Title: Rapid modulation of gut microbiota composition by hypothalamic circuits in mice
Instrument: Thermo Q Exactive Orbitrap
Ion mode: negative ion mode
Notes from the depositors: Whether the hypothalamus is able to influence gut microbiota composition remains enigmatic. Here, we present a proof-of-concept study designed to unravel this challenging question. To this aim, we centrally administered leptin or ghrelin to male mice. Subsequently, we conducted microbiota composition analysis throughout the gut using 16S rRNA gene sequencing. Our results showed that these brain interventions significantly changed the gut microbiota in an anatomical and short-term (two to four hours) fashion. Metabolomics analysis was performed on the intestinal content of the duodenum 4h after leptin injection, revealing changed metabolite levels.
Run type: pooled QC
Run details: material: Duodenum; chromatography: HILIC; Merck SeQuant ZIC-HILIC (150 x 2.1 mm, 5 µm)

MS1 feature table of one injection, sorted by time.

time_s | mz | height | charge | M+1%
512 | 237.0256 | 4.9e5 | - | -
512 | 362.1755 | 4.8e5 | - | -
512 | 119.0363 | 4.7e5 | - | -
512 | 298.1771 | 4.3e5 | - | -
512 | 440.2515 | 4.0e5 | - | -
512 | 129.0207 | 3.8e5 | - | -
512 | 99.0096 | 3.8e5 | - | -
512 | 456.2825 | 3.8e5 | 1 | 23
512 | 486.2928 | 3.5e5 | 1 | 24
512 | 405.2145 | 3.3e5 | - | -
512 | 656.3999 | 3.2e5 | - | -
512 | 461.2405 | 3.0e5 | - | -
512 | 449.2044 | 2.9e5 | - | -
512 | 500.3088 | 2.9e5 | - | -
512 | 592.2253 | 2.9e5 | 1 | 33
512 | 137.1057 | 2.8e5 | - | -
512 | 91.0274 | 2.8e5 | - | -
512 | 475.2199 | 2.8e5 | - | -
512 | 220.0831 | 2.7e5 | - | -
512 | 524.2975 | 2.6e5 | - | -
512 | 372.2144 | 2.6e5 | 1 | 23
512 | 101.0255 | 2.4e5 | - | -
512 | 255.0723 | 2.3e5 | - | -
512 | 120.0138 | 2.0e5 | - | -
512 | 567.3512 | 1.9e5 | - | -
512 | 276.0175 | 1.8e5 | - | -
512 | 111.0102 | 1.8e5 | - | -
512 | 358.1791 | 1.5e5 | - | -
512 | 403.2020 | 1.5e5 | - | -
512 | 544.3335 | 1.3e5 | - | -
512 | 542.3188 | 1.2e5 | - | -
512 | 406.1980 | 1.1e5 | - | -
512 | 484.3134 | 1.0e5 | - | -
512 | 585.3617 | 8.0e4 | - | -
512 | 500.2514 | 7.3e4 | - | -
512 | 132.0138 | 6.5e4 | - | -
512 | 541.3345 | 6.5e4 | - | -
512 | 546.3213 | 6.1e4 | - | -
512 | 134.0484 | 5.9e4 | - | -
512 | 171.0674 | 4.2e4 | - | -
515 | 322.1541 | 7.5e5 | - | -
515 | 227.1407 | 6.5e5 | - | -
515 | 415.2564 | 6.4e5 | 1 | 25
515 | 289.0693 | 6.4e5 | - | -
515 | 145.0154 | 6.0e5 | - | -
515 | 211.0289 | 4.5e5 | - | -
515 | 429.2355 | 4.1e5 | - | -
515 | 135.0311 | 3.8e5 | - | -
515 | 149.0467 | 3.5e5 | - | -
515 | 154.9998 | 3.4e5 | 1 | 12
515 | 151.0273 | 3.1e5 | - | -
515 | 147.0310 | 3.1e5 | - | -
515 | 152.9875 | 2.8e5 | - | -
515 | 324.1511 | 2.6e5 | - | -
515 | 191.0205 | 2.6e5 | - | -
515 | 451.2334 | 2.4e5 | - | -
515 | 512.2680 | 2.0e5 | 1 | 32
515 | 80.9655 | 2.0e5 | - | -
515 | 457.2666 | 1.8e5 | - | -
515 | 409.2040 | 1.8e5 | - | -
515 | 236.0057 | 1.8e5 | - | -
515 | 124.9928 | 1.7e5 | - | -
515 | 557.3316 | 1.5e5 | - | -
515 | 197.0132 | 1.5e5 | - | -
515 | 182.9811 | 1.5e5 | - | -
515 | 528.3025 | 1.4e5 | - | -
515 | 497.0756 | 1.4e5 | - | -
515 | 182.0135 | 1.4e5 | - | -
515 | 229.0062 | 1.3e5 | - | -
515 | 168.9821 | 1.1e5 | - | -
515 | 433.2126 | 1.1e5 | - | -
515 | 415.2027 | 9.7e4 | - | -
515 | 572.3299 | 9.6e4 | - | -
515 | 285.0826 | 8.9e4 | - | -
515 | 279.2328 | 8.5e4 | - | -
515 | 84.0096 | 7.5e4 | - | -
515 | 158.9922 | 7.2e4 | - | -
515 | 138.0209 | 6.9e4 | - | -
515 | 138.0321 | 6.8e4 | - | -
515 | 137.0256 | 5.8e4 | - | -
515 | 161.0104 | 5.8e4 | - | -
515 | 137.0369 | 5.3e4 | - | -
515 | 187.0986 | 5.2e4 | - | -
515 | 118.9054 | 5.1e4 | - | -
515 | 165.0315 | 5.0e4 | - | -
515 | 122.9770 | 4.6e4 | - | -
515 | 477.2340 | 4.2e4 | - | -
515 | 183.0557 | 3.4e4 | - | -
518 | 86.0001 | 4.2e5 | - | -
518 | 71.0139 | 4.0e5 | - | -
518 | 400.1646 | 4.0e5 | - | -
518 | 132.9931 | 3.9e5 | - | -
518 | 144.9930 | 3.7e5 | - | -
518 | 482.2982 | 3.4e5 | - | -
518 | 464.2367 | 3.4e5 | - | -
518 | 293.1505 | 2.6e5 | - | -
518 | 135.9722 | 2.5e5 | - | -
518 | 443.2513 | 2.5e5 | 1 | 22
518 | 442.2670 | 2.1e5 | - | -
518 | 66.0097 | 1.9e5 | - | -
518 | 190.9294 | 1.8e5 | - | -
518 | 142.9829 | 1.5e5 | - | -
518 | 187.9426 | 1.3e5 | - | -
518 | 528.2376 | 1.1e5 | - | -
518 | 96.0099 | 9.0e4 | - | -
518 | 376.1550 | 9.0e4 | - | -
518 | 232.9319 | 8.7e4 | - | -
518 | 134.0009 | 7.6e4 | - | -
518 | 502.2670 | 7.3e4 | - | -
518 | 109.0420 | 6.2e4 | - | -
518 | 229.9375 | 5.6e4 | - | -
518 | 121.0057 | 4.3e4 | - | -
518 | 126.0210 | 4.0e4 | - | -
521 | 296.6169 | 5.7e5 | - | -
521 | 237.1014 | 5.7e5 | - | -
521 | 516.2663 | 3.8e5 | - | -
521 | 391.1985 | 2.6e5 | - | -
521 | 90.9806 | 2.2e5 | - | -
521 | 239.0985 | 2.1e5 | - | -
521 | 354.1261 | 1.9e5 | - | -
521 | 513.3033 | 1.7e5 | - | -
521 | 190.1093 | 9.5e4 | - | -
521 | 229.1560 | 8.1e4 | - | -
521 | 447.2269 | 7.7e4 | - | -
521 | 392.1829 | 7.7e4 | - | -
521 | 522.2690 | 6.5e4 | - | -
521 | 234.1004 | 4.6e4 | - | -
525 | 352.1647 | 7.7e5 | - | -
525 | 343.1990 | 7.3e5 | - | -
525 | 294.6013 | 6.1e5 | - | -
525 | 124.0165 | 2.0e5 | - | -
525 | 481.2428 | 1.4e5 | - | -
525 | 121.0308 | 5.0e4 | - | -
528 | 578.2467 | 5.0e5 | 1 | 34
528 | 496.2735 | 3.2e5 | 1 | 29
528 | 80.9656 | 2.4e5 | - | -
528 | 687.5398 | 2.2e5 | - | -
528 | 413.2404 | 2.0e5 | - | -
528 | 289.6168 | 1.4e5 | - | -
528 | 478.2440 | 9.9e4 | - | -
528 | 380.1791 | 6.4e4 | - | -
531 | 393.1910 | 7.0e5 | 1 | 18
531 | 271.0853 | 4.5e5 | - | -
531 | 498.2922 | 4.5e5 | - | -
531 | 425.1631 | 4.1e5 | - | -
531 | 508.2538 | 3.9e5 | - | -
531 | 602.3013 | 3.4e5 | - | -
531 | 472.2772 | 3.3e5 | - | -
531 | 389.1866 | 2.9e5 | - | -
531 | 340.1106 | 2.8e5 | - | -
531 | 304.1338 | 2.1e5 | - | -
531 | 182.9980 | 1.6e5 | - | -
531 | 244.1191 | 1.3e5 | - | -
531 | 287.6113 | 1.0e5 | - | -
534 | 423.2015 | 8.8e5 | - | -
534 | 211.0021 | 4.7e5 | - | -
534 | 266.0878 | 3.7e5 | - | -
534 | 90.9810 | 3.1e5 | - | -
534 | 192.0346 | 2.7e5 | - | -
534 | 245.0069 | 2.3e5 | - | -
534 | 425.1980 | 2.3e5 | - | -
534 | 180.0346 | 2.1e5 | - | -
534 | 473.2614 | 2.0e5 | - | -
534 | 174.0467 | 1.8e5 | - | -
534 | 212.9991 | 1.4e5 | - | -
534 | 204.0307 | 1.4e5 | - | -
534 | 133.0111 | 1.3e5 | - | -
534 | 394.1753 | 1.3e5 | - | -
534 | 329.1465 | 1.2e5 | - | -
534 | 226.0129 | 1.1e5 | - | -
534 | 176.0438 | 1.0e5 | - | -
534 | 90.9931 | 8.6e4 | - | -
534 | 247.0041 | 6.3e4 | - | -
538 | 272.1613 | 6.7e5 | - | -
538 | 259.8160 | 6.1e5 | - | -
538 | 308.1381 | 6.0e5 | 1 | 12
538 | 221.9033 | 2.6e5 | - | -
538 | 429.2356 | 2.3e5 | 1 | 30
538 | 245.9843 | 2.2e5 | - | -
538 | 219.8459 | 1.5e5 | - | -
538 | 228.0104 | 1.4e5 | - | -
538 | 657.3265 | 1.2e5 | - | -
538 | 348.0874 | 8.2e4 | - | -
538 | 465.2126 | 8.1e4 | - | -
538 | 461.2071 | 7.5e4 | - | -
538 | 544.2980 | 5.6e4 | - | -
538 | 230.0070 | 4.7e4 | - | -
541 | 348.1601 | 9.0e5 | 1 | 17
541 | 384.1368 | 7.9e5 | - | -
541 | 428.2513 | 6.6e5 | - | -
541 | 467.2277 | 6.4e5 | 1 | 22
541 | 431.2513 | 5.8e5 | - | -
541 | 295.6093 | 3.1e5 | - | -
541 | 464.2277 | 3.0e5 | 1 | 27
541 | 386.1334 | 2.5e5 | - | -
541 | 458.2618 | 2.0e5 | - | -
541 | 494.2384 | 1.7e5 | - | -
541 | 287.0077 | 1.6e5 | - | -
541 | 242.0786 | 1.5e5 | - | -
541 | 411.1475 | 1.4e5 | - | -
